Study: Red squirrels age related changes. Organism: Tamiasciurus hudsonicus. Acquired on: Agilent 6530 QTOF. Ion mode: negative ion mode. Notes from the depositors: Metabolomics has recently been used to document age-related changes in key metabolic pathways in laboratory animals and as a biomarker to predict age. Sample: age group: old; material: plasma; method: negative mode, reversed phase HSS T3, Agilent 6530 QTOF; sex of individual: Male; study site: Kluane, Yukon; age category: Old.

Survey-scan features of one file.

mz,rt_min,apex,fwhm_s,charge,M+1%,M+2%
343.140,10.85,2.0e3,5,-,-,-
644.207,10.88,3.8e3,10,2,69,-
363.180,10.89,2.0e3,5,1,31,-
159.102,10.90,1.1e4,5,1,11,-
401.181,10.91,2.4e3,4,1,30,-
267.039,10.92,2.2e3,7,-,-,-
247.155,10.93,3.6e3,6,1,16,-
277.126,10.93,2.7e3,5,-,-,-
245.056,10.94,5.0e3,6,1,14,35
247.153,10.94,3.9e3,4,1,15,-
441.148,10.94,3.5e3,5,1,22,-
419.166,10.94,8.5e3,5,1,18,6
311.962,10.94,7.2e3,6,1,16,62
125.097,10.94,5.2e3,5,1,10,-
347.939,10.94,4.8e3,5,1,11,92
413.151,10.94,4.6e3,5,-,-,-
399.168,10.94,2.7e3,6,1,26,-
435.132,10.94,2.6e3,4,1,24,-
645.211,10.94,1.8e3,10,1,28,-
428.115,10.94,1.7e3,5,-,-,-
277.064,10.95,3.6e3,7,-,-,-
333.156,10.96,4.2e3,7,1,13,-
276.995,10.96,3.5e3,6,-,-,-
271.051,10.96,2.8e3,7,1,18,-
475.162,10.96,1.8e3,9,1,34,-
335.170,10.97,2.6e3,5,-,-,-
385.189,11.00,2.0e3,6,-,-,-
387.200,11.00,1.8e3,7,-,-,-
513.236,11.01,5.3e3,5,1,35,-
525.235,11.01,4.7e3,6,1,34,-
561.203,11.02,2.4e3,10,-,-,-
311.899,11.02,1.9e3,7,-,-,-
217.048,11.03,3.2e3,5,1,19,-
149.060,11.04,1.2e4,5,1,9,-
473.237,11.04,1.7e3,6,1,24,-
309.902,11.05,1.7e3,8,-,-,-
197.022,11.06,1.9e3,95,-,-,-
511.255,11.07,3.5e3,6,1,31,-
591.210,11.07,3.0e3,9,1,31,30
207.047,11.07,2.5e3,7,-,-,-
